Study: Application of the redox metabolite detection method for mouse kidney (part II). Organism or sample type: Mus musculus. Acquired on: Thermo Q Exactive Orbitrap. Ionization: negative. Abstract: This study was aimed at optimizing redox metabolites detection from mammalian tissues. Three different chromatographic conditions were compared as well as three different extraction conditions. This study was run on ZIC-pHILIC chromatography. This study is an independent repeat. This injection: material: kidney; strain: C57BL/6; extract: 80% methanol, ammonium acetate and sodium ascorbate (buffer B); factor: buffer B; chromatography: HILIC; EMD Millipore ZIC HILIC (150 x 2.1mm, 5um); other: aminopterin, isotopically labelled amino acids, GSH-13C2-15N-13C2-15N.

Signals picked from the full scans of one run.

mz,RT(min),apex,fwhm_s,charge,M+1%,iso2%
223.134,9.26,4.8e4,4,-,-,-
333.001,9.26,4.6e4,9,-,-,-
558.066,9.28,1.0e5,15,1,28,-
320.066,9.28,8.6e4,10,-,-,-
684.088,9.29,1.6e5,12,-,-,-
809.103,9.29,1.0e5,12,-,-,-
250.058,9.29,7.6e4,9,-,-,-
419.958,9.29,5.0e4,15,-,-,-
221.182,9.29,5.0e4,10,-,-,-
157.087,9.31,1.3e5,489,-,-,-
169.087,9.31,7.7e4,12,-,-,-
166.023,9.31,6.0e4,21,-,-,-
223.028,9.31,5.7e4,5,-,-,-
193.072,9.31,5.6e4,10,-,-,-
275.041,9.31,5.5e4,22,-,-,-
173.020,9.31,4.7e4,12,-,-,-
449.109,9.33,7.1e4,10,-,-,-
203.020,9.34,2.8e5,31,-,-,-
121.041,9.34,2.4e5,32,-,-,-
167.044,9.34,2.3e5,15,-,-,-
133.087,9.34,1.3e5,22,-,-,-
205.160,9.34,1.2e5,330,-,-,-
275.125,9.34,9.4e4,9,-,-,-
562.037,9.34,8.3e4,14,1,24,-
356.114,9.34,7.7e4,11,-,-,-
466.124,9.34,7.6e4,12,-,-,-
285.019,9.34,6.6e4,18,-,-,-
251.051,9.34,5.4e4,8,-,-,-
193.123,9.34,5.3e4,6,-,-,-
199.000,9.34,5.3e4,28,-,-,-
243.062,9.34,4.8e4,15,-,-,-
339.200,9.34,4.7e4,9,-,-,-
297.973,9.36,2.1e5,10,-,-,-
299.025,9.36,2.2e5,16,1,13,-
204.051,9.36,1.3e5,15,-,-,-
299.100,9.36,1.3e5,10,-,-,-
116.960,9.36,1.3e5,13,-,-,-
113.036,9.36,9.1e4,18,-,-,-
298.028,9.36,6.5e4,14,-,-,-
144.067,9.36,5.5e4,12,-,-,-
94.984,9.36,5.1e4,6,-,-,-
292.067,9.36,4.8e4,9,-,-,-
153.036,9.39,1.0e5,6,-,-,-
340.126,9.39,8.7e4,11,-,-,-
377.002,9.39,6.0e4,18,-,-,-
107.050,9.39,5.0e4,10,-,-,-
432.095,9.40,3.0e5,12,-,-,-
156.943,9.41,9.0e4,13,-,-,-
265.083,9.41,7.4e4,11,-,-,-
250.145,9.41,6.7e4,13,-,-,-
183.103,9.41,6.6e4,15,-,-,-
239.140,9.41,5.9e4,16,-,-,-
200.174,9.41,5.3e4,10,-,-,-
184.961,9.41,4.7e4,16,-,-,-
337.078,9.43,8.8e4,16,-,-,-
199.025,9.43,2.8e5,25,-,-,-
231.099,9.43,1.9e5,9,-,-,-
453.074,9.43,1.9e5,12,1,19,-
433.086,9.43,1.8e5,12,1,15,-
187.109,9.43,1.8e5,15,-,-,-
475.056,9.43,9.4e4,9,1,31,-
969.192,9.43,8.8e4,9,-,-,-
372.023,9.43,7.3e4,7,-,-,-
286.003,9.43,7.1e4,11,-,-,-
74.024,9.43,7.0e4,10,-,-,-
296.942,9.43,6.8e4,14,-,-,-
149.097,9.43,6.4e4,13,-,-,-
107.934,9.43,6.2e4,27,-,-,-
380.063,9.43,6.1e4,4,-,-,-
261.073,9.43,5.3e4,10,-,-,-
181.014,9.43,5.3e4,6,-,-,-
258.921,9.43,5.3e4,10,-,-,-
154.947,9.43,5.0e4,10,-,-,-
341.109,9.45,1.4e5,13,1,21,-
122.968,9.46,9.4e4,19,-,-,-
366.006,9.46,9.0e4,4,-,-,-
224.083,9.46,6.6e4,6,-,-,-
140.978,9.46,6.0e4,15,-,-,-
159.030,9.46,5.7e4,9,-,-,-
239.004,9.46,5.3e4,10,-,-,-
286.060,9.48,3.5e5,15,-,-,-
129.541,9.48,1.6e5,12,-,-,-
200.056,9.48,1.4e5,13,-,-,-
318.047,9.48,1.3e5,15,-,-,-
104.035,9.48,1.0e5,7,-,-,-
653.141,9.48,8.6e4,12,-,-,-
361.996,9.48,8.2e4,13,-,-,-
498.103,9.48,7.6e4,13,-,-,-
306.048,9.48,6.9e4,10,-,-,-
223.109,9.48,6.7e4,7,-,-,-
103.040,9.48,6.3e4,7,-,-,-
493.089,9.48,5.5e4,12,-,-,-
170.028,9.48,5.2e4,22,-,-,-
228.099,9.48,5.1e4,10,-,-,-
154.087,9.48,4.8e4,15,-,-,-
306.062,9.50,2.1e5,13,-,-,-
74.025,9.51,3.5e5,6,-,-,-
350.041,9.51,2.7e5,12,-,-,-
344.024,9.51,1.7e5,12,-,-,-
382.101,9.51,1.2e5,12,-,-,-
288.066,9.51,1.2e5,17,1,24,-
651.113,9.51,8.7e4,7,-,-,-
673.092,9.51,8.6e4,7,1,25,-
141.092,9.51,6.7e4,22,-,-,-
675.126,9.51,4.7e4,9,-,-,-
254.078,9.51,4.6e4,15,-,-,-
657.128,9.53,1.5e5,10,1,33,-
261.109,9.53,2.2e5,18,-,-,-
217.083,9.53,2.1e5,12,-,-,-
135.541,9.53,1.5e5,13,-,-,-
153.533,9.53,1.4e5,13,-,-,-
325.097,9.53,1.1e5,12,1,31,-
197.056,9.53,9.6e4,21,-,-,-
74.994,9.53,9.5e4,44,-,-,-
322.134,9.53,7.7e4,11,-,-,-
679.110,9.53,7.5e4,10,-,-,-
406.002,9.53,6.6e4,16,-,-,-
116.080,9.53,6.1e4,7,-,-,-
359.121,9.53,5.6e4,10,-,-,-
363.991,9.53,5.0e4,7,-,-,-
416.084,9.55,8.5e4,13,-,-,-
293.043,9.55,7.4e4,11,-,-,-
96.977,9.56,3.2e5,22,-,-,-
146.039,9.56,3.1e5,6,-,-,-
309.081,9.56,2.6e5,10,1,15,-
418.070,9.56,1.3e5,9,-,-,-
344.033,9.56,1.2e5,14,-,-,-
158.127,9.56,1.2e5,29,-,-,-
76.521,9.56,9.8e4,13,-,-,-
177.034,9.56,9.3e4,10,-,-,-
143.046,9.56,8.9e4,15,-,-,-
410.051,9.56,8.4e4,9,1,35,-
330.055,9.56,8.3e4,15,-,-,-
615.160,9.56,7.2e4,9,-,-,-
157.051,9.56,7.0e4,24,-,-,-
179.046,9.56,6.8e4,13,-,-,-
187.098,9.56,5.9e4,7,-,-,-
488.028,9.56,5.1e4,10,-,-,-
466.989,9.56,4.7e4,4,-,-,-
235.121,9.56,4.7e4,4,-,-,-
491.076,9.58,6.4e4,10,-,-,-
475.113,9.58,1.9e5,8,1,7,-
166.029,9.58,1.0e5,15,-,-,-
169.992,9.58,1.0e5,46,-,-,-
146.036,9.58,8.5e4,12,-,-,-
119.050,9.58,7.7e4,27,-,-,-
112.999,9.58,6.8e4,10,-,-,-
213.186,9.58,6.7e4,70,-,-,-
254.698,9.58,5.6e4,6,-,-,-
462.033,9.58,5.3e4,7,-,-,-
241.996,9.58,5.1e4,9,-,-,-
88.988,9.58,4.8e4,10,-,-,-
175.044,9.61,4.0e5,13,-,-,-
497.094,9.61,1.9e5,10,-,-,-
322.024,9.61,9.2e4,6,-,-,-
250.019,9.61,8.4e4,13,-,-,-
440.051,9.61,8.4e4,9,-,-,-
198.954,9.61,7.6e4,27,-,-,-
519.076,9.61,7.2e4,10,1,39,-
159.066,9.61,6.7e4,22,-,-,-
122.033,9.61,6.4e4,10,-,-,-
133.014,9.61,6.2e4,10,-,-,-
386.131,9.61,5.5e4,10,-,-,-
155.071,9.61,5.0e4,6,-,-,-
335.075,9.63,4.0e5,12,1,19,-
78.959,9.63,3.7e5,10,-,-,-
130.051,9.63,2.2e5,19,-,-,-
408.079,9.63,2.2e5,15,1,19,-
543.115,9.63,2.0e5,8,-,-,-
208.020,9.63,1.7e5,15,-,-,-
186.026,9.63,1.4e5,18,-,-,-
188.963,9.63,1.3e5,10,-,-,-
345.088,9.63,1.2e5,16,-,-,-
187.025,9.63,1.1e5,12,-,-,-
266.940,9.63,8.8e4,9,-,-,-
264.109,9.63,8.5e4,9,-,-,-
94.993,9.63,8.1e4,32,-,-,-
177.040,9.63,7.9e4,18,-,-,-
359.045,9.63,6.6e4,10,-,-,-
187.061,9.63,6.0e4,6,-,-,-
415.146,9.63,4.8e4,4,-,-,-
147.043,9.66,3.7e5,12,-,-,-
337.063,9.66,3.1e5,10,1,12,-
202.003,9.66,2.6e5,15,-,-,-
331.046,9.66,2.0e5,9,1,4,-
280.020,9.66,1.7e5,6,-,-,-
103.059,9.66,1.6e5,12,-,-,-
184.002,9.66,1.6e5,15,-,-,-
258.038,9.66,1.6e5,7,-,-,-
353.028,9.66,8.4e4,10,-,-,-
330.131,9.66,6.3e4,12,-,-,-
327.997,9.66,5.6e4,4,-,-,-
348.023,9.66,5.5e4,7,-,-,-
294.180,9.66,5.4e4,6,-,-,-
565.097,9.66,4.9e4,9,-,-,-
249.170,9.66,4.7e4,9,-,-,-
390.982,9.66,4.6e4,4,-,-,-
104.035,9.68,3.6e5,16,-,-,-
245.971,9.68,3.2e5,11,1,12,-
183.971,9.68,2.1e5,12,-,-,-
